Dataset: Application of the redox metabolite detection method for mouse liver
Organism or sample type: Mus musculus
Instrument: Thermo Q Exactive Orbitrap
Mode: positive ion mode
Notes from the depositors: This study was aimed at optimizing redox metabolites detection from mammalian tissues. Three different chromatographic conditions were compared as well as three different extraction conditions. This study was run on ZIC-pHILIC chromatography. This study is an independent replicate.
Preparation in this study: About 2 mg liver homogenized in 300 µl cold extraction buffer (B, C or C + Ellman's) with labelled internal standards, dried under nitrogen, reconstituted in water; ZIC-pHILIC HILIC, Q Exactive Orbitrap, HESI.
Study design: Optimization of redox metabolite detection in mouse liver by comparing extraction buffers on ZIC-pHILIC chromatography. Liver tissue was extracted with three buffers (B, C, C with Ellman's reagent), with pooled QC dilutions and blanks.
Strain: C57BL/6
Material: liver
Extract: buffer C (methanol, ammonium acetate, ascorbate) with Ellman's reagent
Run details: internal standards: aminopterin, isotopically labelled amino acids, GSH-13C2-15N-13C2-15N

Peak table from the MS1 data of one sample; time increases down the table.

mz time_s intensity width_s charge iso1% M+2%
125.107 561 1.1e5 42 - - -
667.125 561 9.2e4 12 - - -
166.086 561 9.1e4 10 - - -
183.149 561 8.3e4 28 - - -
154.097 561 8.3e4 27 - - -
166.098 561 8.0e4 28 - - -
460.194 561 8.0e4 10 - - -
129.102 561 7.9e4 19 - - -
267.097 561 7.4e4 13 - - -
152.118 561 7.4e4 22 - - -
262.092 561 7.0e4 9 - - -
301.114 561 6.8e4 9 - - -
82.014 561 5.6e4 13 - - -
222.113 561 5.3e4 25 - - -
226.050 561 5.0e4 9 - - -
408.273 561 4.8e4 25 - - -
280.105 561 4.2e4 10 - - -
232.154 563 2.2e5 12 - - -
686.098 563 2.2e5 10 - - -
137.046 563 2.1e5 10 - - -
268.104 563 1.8e5 25 - - -
138.055 563 1.7e5 15 - - -
132.102 563 1.6e5 16 - - -
144.102 563 1.5e5 27 - - -
160.133 563 1.5e5 12 - - -
480.083 563 1.2e5 15 - - -
126.103 563 1.2e5 37 - - -
415.042 563 1.2e5 50 - - -
173.092 563 1.1e5 21 - - -
158.118 563 1.1e5 25 - - -
170.093 563 1.0e5 18 - - -
290.160 563 9.2e4 13 - - -
165.113 563 8.1e4 37 - - -
361.365 563 7.2e4 48 - - -
73.076 563 7.0e4 24 - - -
526.431 563 6.0e4 46 - - -
152.032 563 6.0e4 15 - - -
97.076 563 5.9e4 16 - - -
332.999 563 4.5e4 16 - - -
272.171 564 1.7e5 21 - - -
155.043 564 1.6e5 13 - - -
304.299 564 8.5e4 36 - - -
237.196 564 7.6e4 34 - - -
127.087 564 7.1e4 28 - - -
786.599 564 5.6e4 7 - - -
117.139 564 5.4e4 30 - - -
117.066 564 5.2e4 13 - - -
106.086 564 3.6e4 13 - - -
179.064 564 3.6e4 10 - - -
270.054 566 9.8e4 33 - - -
250.086 566 7.1e4 51 - - -
420.154 566 5.7e4 21 - - -
191.040 566 5.1e4 9 - - -
214.032 566 4.4e4 9 - - -
134.081 567 1.2e5 16 - - -
496.048 567 6.7e4 12 - - -
236.095 567 6.4e4 10 - - -
559.023 567 5.9e4 12 - - -
185.032 567 4.5e4 10 - - -
143.107 567 4.2e4 13 - - -
123.117 567 3.8e4 25 - - -
502.065 569 1.9e5 15 - - -
348.090 569 1.9e5 12 - - -
290.087 569 1.9e5 15 - - -
246.181 569 1.6e5 15 - - -
464.373 569 1.4e5 109 1 39 -
308.098 569 1.2e5 18 - - -
323.144 569 1.2e5 19 - - -
703.111 569 9.5e4 15 - - -
476.394 569 8.4e4 36 - - -
232.043 569 8.0e4 16 - - -
193.002 569 7.9e4 40 - - -
448.290 569 7.3e4 22 - - -
221.003 569 6.8e4 10 - - -
357.073 569 6.8e4 16 - - -
164.067 569 6.2e4 25 - - -
449.366 569 6.1e4 31 - - -
87.092 569 5.9e4 50 - - -
329.193 569 5.8e4 12 - - -
435.300 569 5.6e4 25 - - -
570.457 569 5.2e4 10 - - -
91.058 569 5.0e4 10 - - -
157.074 569 4.0e4 15 - - -
177.091 569 3.2e4 18 - - -
345.126 570 1.6e5 15 - - -
175.108 570 1.5e5 16 - - -
407.269 570 1.4e5 47 - - -
204.134 570 1.1e5 13 - - -
244.165 570 9.0e4 28 - - -
131.162 570 7.4e4 43 - - -
207.018 570 6.1e4 31 - - -
327.078 570 4.4e4 18 - - -
392.148 570 4.0e4 10 - - -
288.119 572 2.1e5 16 - - -
665.164 572 2.1e5 21 1 24 -
412.060 572 5.8e4 16 - - -
725.094 572 4.3e4 9 - - -
173.165 572 3.6e4 12 - - -
377.050 573 2.8e5 15 - - -
436.342 573 1.5e5 37 - - -
